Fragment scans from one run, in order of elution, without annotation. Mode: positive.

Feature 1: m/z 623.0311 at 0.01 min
- (623.033; 96)
- (558.014; 43)
- (541.006; 12)
- (540.007; 100)
- (477.990; 33)
- (475.988; 33)
- (415.972; 22)
- (413.980; 14)
- (393.970; 24)
- (373.962; 12)
- (331.954; 17)
- (329.961; 13)
- (289.944; 13)
- (145.996; 10)

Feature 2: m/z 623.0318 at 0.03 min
- (623.031; 100)
- (558.020; 38)
- (541.009; 18)
- (540.006; 86)
- (477.988; 44)
- (475.995; 25)
- (457.985; 12)
- (455.984; 13)
- (415.969; 32)
- (413.977; 13)
- (393.972; 28)
- (351.968; 14)
- (289.939; 11)
- (287.942; 10)

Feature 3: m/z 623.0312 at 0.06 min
- (623.029; 97)
- (559.017; 7)
- (558.014; 12)
- (541.005; 9)
- (540.005; 100)
- (477.989; 44)
- (475.991; 11)
- (455.985; 22)
- (415.975; 15)
- (413.974; 8)
- (393.969; 23)
- (353.963; 8)
- (351.959; 10)
- (329.966; 9)

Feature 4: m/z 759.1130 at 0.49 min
- (624.020; 5)
- (623.038; 22)
- (622.135; 5)
- (622.029; 100)
- (366.099; 9)
- (182.089; 8)
- (142.048; 8)
- (138.091; 24)
- (121.066; 24)

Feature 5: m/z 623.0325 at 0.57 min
- (623.030; 100)
- (558.011; 19)
- (541.019; 14)
- (540.007; 69)
- (478.048; 11)
- (477.993; 15)
- (475.992; 9)
- (455.993; 14)
- (415.970; 9)
- (413.975; 22)
- (393.970; 26)
- (270.978; 10)
- (136.063; 11)
- (125.992; 13)

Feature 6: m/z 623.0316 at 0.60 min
- (623.029; 100)
- (558.016; 35)
- (541.008; 38)
- (540.007; 80)
- (477.989; 39)
- (475.992; 31)
- (455.989; 40)
- (393.972; 40)
- (350.945; 13)
- (349.968; 14)
- (290.052; 18)
- (137.065; 14)
- (136.061; 13)
- (125.990; 22)

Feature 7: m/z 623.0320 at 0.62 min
- (623.029; 94)
- (558.016; 66)
- (540.005; 100)
- (477.987; 57)
- (475.990; 35)
- (457.981; 18)
- (455.988; 27)
- (413.974; 18)
- (395.960; 15)
- (393.972; 28)
- (351.964; 22)
- (331.962; 15)
- (289.943; 19)
- (136.062; 13)

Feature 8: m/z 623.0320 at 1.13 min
- (623.033; 100)
- (558.012; 45)
- (540.004; 96)
- (478.987; 12)
- (477.990; 60)
- (475.991; 9)
- (455.989; 12)
- (415.972; 15)
- (395.978; 10)
- (393.977; 12)
- (351.958; 9)
- (331.951; 10)
- (289.946; 16)
- (208.969; 9)

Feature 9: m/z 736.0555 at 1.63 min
- (645.018; 10)
- (644.369; 10)
- (644.010; 100)
- (609.816; 10)
- (570.803; 10)
- (568.895; 11)
- (524.868; 11)
- (512.720; 13)
- (478.847; 10)
- (392.931; 9)
- (390.225; 12)
- (159.026; 12)
- (157.049; 14)
- (115.037; 13)

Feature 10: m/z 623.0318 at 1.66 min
- (623.034; 100)
- (559.020; 17)
- (558.015; 50)
- (540.005; 84)
- (477.986; 68)
- (475.994; 18)
- (455.989; 17)
- (415.977; 23)
- (414.961; 14)
- (393.972; 32)
- (351.963; 23)
- (331.953; 14)
- (290.924; 12)
- (289.940; 23)

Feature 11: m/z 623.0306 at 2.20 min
- (623.034; 100)
- (558.017; 32)
- (541.008; 22)
- (540.006; 97)
- (477.989; 42)
- (475.994; 24)
- (455.986; 22)
- (415.971; 14)
- (393.970; 25)
- (373.962; 12)
- (371.963; 13)
- (351.961; 16)
- (331.953; 19)
- (312.935; 14)

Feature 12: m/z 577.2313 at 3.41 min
- (577.237; 100)
- (539.108; 15)
- (498.258; 12)
- (497.309; 13)
- (488.887; 13)
- (456.317; 12)
- (447.166; 17)
- (359.191; 12)
- (335.087; 11)
- (333.101; 11)
- (270.918; 12)
- (221.168; 12)
- (215.140; 11)
- (187.109; 11)

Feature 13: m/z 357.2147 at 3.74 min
- (355.063; 29)
- (274.097; 11)
- (273.093; 13)
- (263.015; 8)
- (262.025; 18)
- (261.021; 100)
- (257.096; 9)
- (256.083; 10)
- (245.094; 12)
- (216.975; 9)
- (197.057; 10)
- (181.064; 16)
- (152.999; 11)
- (141.070; 12)

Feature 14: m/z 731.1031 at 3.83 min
- (638.032; 10)
- (597.232; 10)
- (473.136; 10)
- (441.985; 10)
- (379.036; 12)
- (378.049; 15)
- (377.045; 100)
- (358.155; 11)
- (355.060; 17)
- (321.000; 11)
- (299.254; 12)
- (298.093; 12)
- (297.085; 28)
- (168.062; 10)

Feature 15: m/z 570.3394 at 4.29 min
- (570.334; 26)
- (444.128; 15)
- (424.931; 16)
- (333.147; 18)
- (328.101; 15)
- (298.017; 17)
- (208.926; 20)
- (185.075; 22)
- (184.074; 100)
- (172.880; 16)
- (169.074; 16)
- (104.112; 19)
- (99.975; 15)
- (99.043; 16)

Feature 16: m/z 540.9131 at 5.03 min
- (540.911; 37)
- (538.919; 16)
- (382.035; 33)
- (381.031; 82)
- (379.031; 81)
- (355.951; 20)
- (354.944; 100)
- (353.949; 20)
- (352.946; 66)
- (210.066; 47)
- (202.951; 13)
- (200.952; 19)
- (153.000; 50)
- (121.026; 13)

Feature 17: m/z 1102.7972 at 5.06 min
- (565.966; 12)
- (565.900; 17)
- (564.952; 9)
- (564.894; 47)
- (563.898; 34)
- (562.896; 100)
- (561.900; 17)
- (560.898; 26)
- (543.920; 23)
- (542.990; 10)
- (542.914; 26)
- (541.923; 16)
- (540.911; 17)
- (253.143; 9)

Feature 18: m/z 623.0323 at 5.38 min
- (623.032; 100)
- (558.013; 21)
- (541.003; 17)
- (540.071; 14)
- (540.008; 75)
- (477.994; 31)
- (475.992; 27)
- (473.988; 11)
- (455.985; 40)
- (413.975; 23)
- (393.972; 23)
- (311.956; 12)
- (309.975; 12)
- (289.941; 14)

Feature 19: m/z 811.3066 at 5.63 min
- (729.974; 9)
- (715.742; 9)
- (630.837; 8)
- (468.349; 11)
- (429.130; 8)
- (427.266; 9)
- (427.134; 16)
- (426.139; 26)
- (425.134; 100)
- (409.169; 12)
- (381.168; 8)
- (229.117; 11)
- (224.897; 9)
- (114.047; 8)

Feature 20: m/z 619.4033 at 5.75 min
- (619.400; 31)
- (558.015; 53)
- (540.010; 100)
- (477.988; 43)
- (477.000; 26)
- (475.998; 25)
- (455.986; 41)
- (415.967; 27)
- (395.966; 21)
- (393.969; 64)
- (373.961; 32)
- (351.965; 32)
- (291.940; 19)
- (200.936; 21)

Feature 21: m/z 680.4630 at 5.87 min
- (680.460; 100)
- (624.031; 24)
- (622.028; 26)
- (584.288; 21)
- (538.365; 23)
- (517.195; 19)
- (454.192; 24)
- (302.986; 21)
- (173.102; 22)
- (170.795; 28)
- (162.188; 21)
- (143.004; 19)
- (131.001; 25)
- (117.085; 19)

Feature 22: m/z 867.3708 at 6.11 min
- (752.002; 3)
- (674.665; 4)
- (574.713; 3)
- (456.169; 6)
- (455.169; 13)
- (454.169; 30)
- (453.169; 100)
- (438.192; 7)
- (437.194; 12)
- (437.118; 3)
- (386.915; 3)
- (282.728; 4)
- (183.105; 4)
- (77.032; 3)

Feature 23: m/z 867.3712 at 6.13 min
- (700.866; 6)
- (664.169; 7)
- (606.560; 6)
- (500.955; 5)
- (473.019; 6)
- (457.163; 5)
- (455.165; 16)
- (454.171; 26)
- (453.231; 8)
- (453.167; 100)
- (439.190; 10)
- (438.199; 10)
- (437.190; 12)
- (200.896; 5)

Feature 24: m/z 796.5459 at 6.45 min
- (796.554; 100)
- (789.504; 22)
- (744.233; 26)
- (706.624; 23)
- (702.967; 24)
- (702.303; 23)
- (585.053; 21)
- (561.377; 24)
- (448.967; 24)
- (381.231; 22)
- (366.381; 26)
- (309.285; 25)
- (291.163; 23)
- (77.037; 32)

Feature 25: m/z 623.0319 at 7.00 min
- (623.031; 100)
- (558.016; 31)
- (541.010; 17)
- (540.007; 72)
- (477.990; 68)
- (475.993; 29)
- (455.987; 23)
- (416.958; 17)
- (415.973; 20)
- (413.981; 13)
- (393.975; 27)
- (354.938; 16)
- (331.953; 18)
- (274.928; 21)

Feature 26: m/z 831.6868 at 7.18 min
- (831.694; 13)
- (829.028; 14)
- (690.687; 11)
- (468.035; 12)
- (405.278; 12)
- (399.214; 14)
- (313.209; 13)
- (264.277; 15)
- (233.182; 12)
- (185.075; 21)
- (184.074; 100)
- (164.918; 12)
- (122.109; 12)
- (104.105; 12)

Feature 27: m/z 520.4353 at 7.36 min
- (448.247; 8)
- (349.362; 7)
- (301.135; 10)
- (252.151; 8)
- (245.983; 8)
- (243.284; 29)
- (242.285; 100)
- (212.217; 11)
- (186.909; 11)
- (184.076; 18)
- (181.096; 9)
- (136.071; 11)
- (107.965; 11)
- (68.915; 9)

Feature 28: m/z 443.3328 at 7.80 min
- (443.338; 100)
- (345.335; 9)
- (340.349; 11)
- (292.879; 9)
- (283.261; 10)
- (207.870; 9)
- (202.101; 10)
- (184.072; 11)
- (124.999; 10)
- (123.122; 8)
- (123.042; 10)
- (115.959; 9)
- (115.036; 8)
- (102.091; 8)

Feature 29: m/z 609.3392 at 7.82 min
- (609.336; 100)
- (399.297; 12)
- (385.176; 9)
- (374.234; 8)
- (367.348; 10)
- (340.289; 9)
- (273.151; 10)
- (265.168; 8)
- (250.254; 9)
- (242.287; 10)
- (198.150; 10)
- (184.073; 12)
- (149.128; 9)
- (124.125; 8)

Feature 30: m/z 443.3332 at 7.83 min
- (443.332; 100)
- (424.395; 13)
- (353.233; 11)
- (340.365; 15)
- (283.266; 18)
- (259.143; 14)
- (240.259; 10)
- (228.104; 10)
- (199.173; 10)
- (154.853; 12)
- (153.126; 11)
- (131.001; 11)
- (102.091; 22)
- (95.085; 11)

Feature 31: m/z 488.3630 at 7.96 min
- (488.365; 100)
- (477.348; 14)
- (443.249; 14)
- (402.063; 12)
- (401.334; 16)
- (374.299; 13)
- (364.959; 15)
- (327.292; 13)
- (323.023; 17)
- (306.255; 15)
- (299.185; 18)
- (175.106; 14)
- (138.994; 14)
- (138.054; 15)

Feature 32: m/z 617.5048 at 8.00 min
- (540.009; 100)
- (477.992; 47)
- (475.999; 67)
- (329.951; 55)
- (310.930; 45)
- (277.237; 45)
- (269.931; 46)
- (267.123; 61)
- (266.925; 44)
- (224.093; 47)
- (133.087; 53)
- (125.990; 63)
- (97.066; 48)
- (87.038; 55)

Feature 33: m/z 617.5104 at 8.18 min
- (530.224; 39)
- (477.985; 58)
- (465.295; 42)
- (455.989; 100)
- (441.209; 46)
- (415.970; 39)
- (384.720; 42)
- (371.210; 42)
- (329.944; 44)
- (291.937; 40)
- (290.004; 49)
- (288.931; 38)
- (115.087; 50)
- (100.959; 41)

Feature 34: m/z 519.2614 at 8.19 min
- (519.259; 100)
- (517.363; 11)
- (402.298; 13)
- (365.180; 9)
- (363.173; 10)
- (307.109; 10)
- (293.144; 11)
- (277.171; 9)
- (257.029; 10)
- (222.133; 11)
- (185.060; 9)
- (184.069; 9)
- (175.949; 9)
- (136.055; 11)

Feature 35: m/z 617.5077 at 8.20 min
- (540.038; 51)
- (540.003; 97)
- (477.996; 100)
- (445.235; 45)
- (439.036; 44)
- (415.964; 47)
- (339.143; 48)
- (287.944; 44)
- (270.310; 46)
- (243.933; 47)
- (184.069; 44)
- (164.928; 46)
- (143.085; 45)
- (124.081; 55)

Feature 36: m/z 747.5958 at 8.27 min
- (606.561; 12)
- (605.553; 32)
- (603.532; 23)
- (577.539; 10)
- (540.184; 9)
- (413.273; 9)
- (385.223; 9)
- (337.023; 8)
- (265.249; 9)
- (204.076; 9)
- (194.999; 10)
- (184.074; 100)
- (166.005; 11)
- (110.103; 9)

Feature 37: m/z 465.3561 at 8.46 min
- (465.356; 100)
- (413.208; 14)
- (368.354; 17)
- (356.165; 10)
- (311.294; 22)
- (299.258; 10)
- (249.246; 11)
- (239.157; 22)
- (202.976; 10)
- (194.092; 13)
- (153.096; 11)
- (138.912; 12)
- (109.098; 13)
- (102.093; 21)

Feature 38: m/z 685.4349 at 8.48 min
- (685.434; 96)
- (354.270; 26)
- (353.314; 24)
- (353.268; 100)
- (325.274; 12)
- (322.169; 13)
- (319.119; 12)
- (316.323; 13)
- (314.216; 13)
- (295.220; 18)
- (230.249; 12)
- (184.077; 13)
- (172.047; 14)
- (133.085; 14)

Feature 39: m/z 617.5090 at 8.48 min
- (617.510; 100)
- (615.572; 21)
- (539.998; 23)
- (477.986; 25)
- (475.227; 17)
- (455.984; 25)
- (393.953; 16)
- (287.198; 43)
- (213.918; 17)
- (146.985; 16)
- (137.067; 19)
- (95.085; 17)
- (88.046; 15)
- (87.045; 19)

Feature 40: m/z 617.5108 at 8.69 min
- (617.502; 100)
- (603.584; 23)
- (457.367; 26)
- (409.704; 23)
- (399.306; 29)
- (312.254; 30)
- (264.269; 42)
- (234.142; 30)
- (184.072; 24)
- (178.986; 24)
- (164.931; 23)
- (163.108; 23)
- (117.034; 30)
- (109.100; 22)

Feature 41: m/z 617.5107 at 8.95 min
- (617.512; 100)
- (615.574; 14)
- (558.018; 11)
- (540.010; 35)
- (502.977; 9)
- (478.970; 9)
- (477.989; 10)
- (367.348; 8)
- (311.762; 8)
- (292.919; 12)
- (288.031; 8)
- (257.108; 10)
- (233.182; 8)
- (161.076; 8)

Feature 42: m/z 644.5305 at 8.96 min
- (644.528; 100)
- (499.293; 9)
- (329.167; 9)
- (303.177; 9)
- (294.094; 9)
- (291.177; 8)
- (264.266; 13)
- (260.171; 9)
- (257.300; 9)
- (252.268; 10)
- (213.113; 16)
- (137.068; 10)
- (124.072; 9)
- (95.089; 11)

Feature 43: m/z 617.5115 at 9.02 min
- (617.515; 100)
- (540.002; 59)
- (530.370; 22)
- (413.976; 27)
- (392.239; 23)
- (365.077; 22)
- (292.923; 20)
- (273.141; 20)
- (268.992; 24)
- (253.073; 20)
- (241.110; 21)
- (142.024; 23)
- (135.117; 21)
- (135.078; 22)

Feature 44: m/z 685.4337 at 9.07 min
- (685.432; 100)
- (590.504; 10)
- (486.188; 9)
- (483.286; 9)
- (479.344; 9)
- (340.187; 8)
- (331.202; 10)
- (189.163; 10)
- (184.072; 9)
- (147.098; 11)
- (139.074; 9)
- (135.083; 9)
- (117.093; 8)
- (115.080; 11)

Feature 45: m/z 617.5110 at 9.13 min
- (617.509; 81)
- (613.671; 34)
- (584.577; 34)
- (353.970; 37)
- (319.286; 37)
- (287.936; 39)
- (184.096; 34)
- (184.070; 100)
- (157.087; 37)
- (153.086; 41)
- (151.074; 40)
- (149.094; 33)
- (140.032; 34)
- (125.093; 36)

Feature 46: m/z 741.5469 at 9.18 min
- (741.546; 22)
- (682.480; 14)
- (604.544; 17)
- (603.537; 49)
- (602.513; 16)
- (601.514; 13)
- (433.216; 11)
- (382.303; 43)
- (381.296; 100)
- (339.291; 11)
- (311.302; 18)
- (306.271; 11)
- (184.073; 25)
- (164.008; 17)

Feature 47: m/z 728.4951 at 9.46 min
- (728.492; 8)
- (725.494; 9)
- (686.440; 11)
- (685.426; 13)
- (628.533; 7)
- (591.531; 12)
- (590.518; 7)
- (589.511; 7)
- (525.168; 6)
- (291.215; 6)
- (186.123; 6)
- (185.078; 6)
- (184.073; 100)
- (115.076; 6)

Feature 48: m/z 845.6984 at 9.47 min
- (665.542; 10)
- (661.610; 21)
- (603.534; 10)
- (527.179; 9)
- (457.298; 9)
- (406.291; 10)
- (306.981; 9)
- (294.988; 10)
- (286.834; 10)
- (275.195; 10)
- (270.192; 9)
- (185.077; 19)
- (184.074; 100)
- (145.984; 10)

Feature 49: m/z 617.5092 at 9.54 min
- (615.572; 71)
- (615.448; 92)
- (558.010; 57)
- (548.351; 53)
- (540.009; 73)
- (475.997; 74)
- (455.990; 73)
- (431.236; 53)
- (287.252; 67)
- (269.226; 58)
- (229.141; 55)
- (127.986; 53)
- (115.077; 53)
- (101.074; 100)

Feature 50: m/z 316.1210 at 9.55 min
- (316.123; 36)
- (314.209; 27)
- (300.083; 21)
- (262.055; 25)
- (223.094; 16)
- (197.079; 25)
- (188.068; 17)
- (175.062; 100)
- (146.064; 26)
- (133.078; 16)
- (133.048; 16)
- (123.082; 15)
- (121.066; 15)
- (107.047; 24)

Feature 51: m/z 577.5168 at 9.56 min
- (575.485; 6)
- (575.408; 6)
- (539.328; 8)
- (538.313; 45)
- (537.425; 5)
- (537.310; 100)
- (515.332; 5)
- (461.922; 5)
- (460.267; 5)
- (459.267; 6)
- (404.213; 13)
- (324.307; 4)
- (199.150; 5)
- (161.023; 5)

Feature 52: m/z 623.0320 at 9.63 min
- (623.031; 100)
- (558.014; 12)
- (541.003; 15)
- (540.007; 60)
- (477.990; 21)
- (475.996; 16)
- (455.986; 13)
- (416.962; 9)
- (415.971; 10)
- (393.975; 15)
- (351.964; 10)
- (331.953; 17)
- (269.935; 14)
- (264.269; 12)

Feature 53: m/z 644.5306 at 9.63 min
- (644.530; 100)
- (550.233; 14)
- (453.265; 14)
- (377.328; 15)
- (317.311; 14)
- (288.193; 15)
- (286.178; 15)
- (282.277; 20)
- (264.271; 26)
- (239.148; 18)
- (233.173; 28)
- (137.009; 19)
- (111.117; 14)
- (87.042; 17)

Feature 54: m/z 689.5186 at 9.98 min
- (689.520; 100)
- (686.438; 22)
- (591.520; 16)
- (578.265; 17)
- (577.534; 34)
- (551.508; 44)
- (264.264; 16)
- (237.209; 18)
- (227.168; 27)
- (153.020; 17)
- (146.980; 15)
- (137.132; 16)
- (115.089; 17)
- (87.046; 17)

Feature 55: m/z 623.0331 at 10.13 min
- (623.034; 91)
- (620.435; 27)
- (619.349; 25)
- (558.013; 31)
- (540.011; 100)
- (477.988; 41)
- (475.993; 32)
- (455.988; 37)
- (422.476; 22)
- (393.963; 31)
- (292.926; 33)
- (289.943; 24)
- (264.268; 70)
- (252.269; 27)

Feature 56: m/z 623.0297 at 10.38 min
- (623.027; 100)
- (620.375; 34)
- (619.371; 21)
- (558.009; 30)
- (540.009; 85)
- (478.988; 29)
- (475.996; 44)
- (415.972; 29)
- (413.976; 24)
- (391.970; 26)
- (270.984; 21)
- (264.270; 44)
- (119.049; 20)
- (95.085; 22)

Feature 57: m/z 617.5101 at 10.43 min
- (617.508; 100)
- (540.005; 57)
- (471.308; 25)
- (444.387; 26)
- (411.976; 28)
- (279.150; 27)
- (269.931; 27)
- (260.155; 28)
- (245.930; 28)
- (204.129; 36)
- (156.134; 29)
- (99.996; 30)
- (95.083; 28)
- (89.062; 28)

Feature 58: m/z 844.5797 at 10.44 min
- (844.572; 73)
- (842.931; 25)
- (842.610; 37)
- (842.537; 30)
- (842.108; 32)
- (677.462; 27)
- (617.501; 46)
- (302.203; 24)
- (233.177; 30)
- (229.143; 23)
- (215.146; 100)
- (186.122; 76)
- (175.133; 51)
- (117.090; 84)

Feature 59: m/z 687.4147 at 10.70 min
- (687.416; 100)
- (685.439; 18)
- (619.514; 15)
- (617.513; 42)
- (616.496; 13)
- (550.481; 16)
- (533.313; 13)
- (458.286; 13)
- (361.266; 12)
- (173.016; 15)
- (143.033; 13)
- (131.033; 12)
- (117.088; 15)
- (90.974; 14)

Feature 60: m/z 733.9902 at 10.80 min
- (733.989; 20)
- (731.499; 13)
- (730.510; 18)
- (616.497; 16)
- (615.498; 14)
- (591.540; 18)
- (589.509; 18)
- (575.505; 15)
- (301.231; 13)
- (235.162; 16)
- (185.082; 19)
- (184.073; 100)
- (177.116; 15)
- (157.121; 25)

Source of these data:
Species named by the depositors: Homo sapiens
Instrument: maXis
Preparation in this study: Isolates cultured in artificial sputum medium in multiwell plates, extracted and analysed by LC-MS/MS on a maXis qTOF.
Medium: artificial sputum medium
Material: culture
Data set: CF Strains ASM Media
Repository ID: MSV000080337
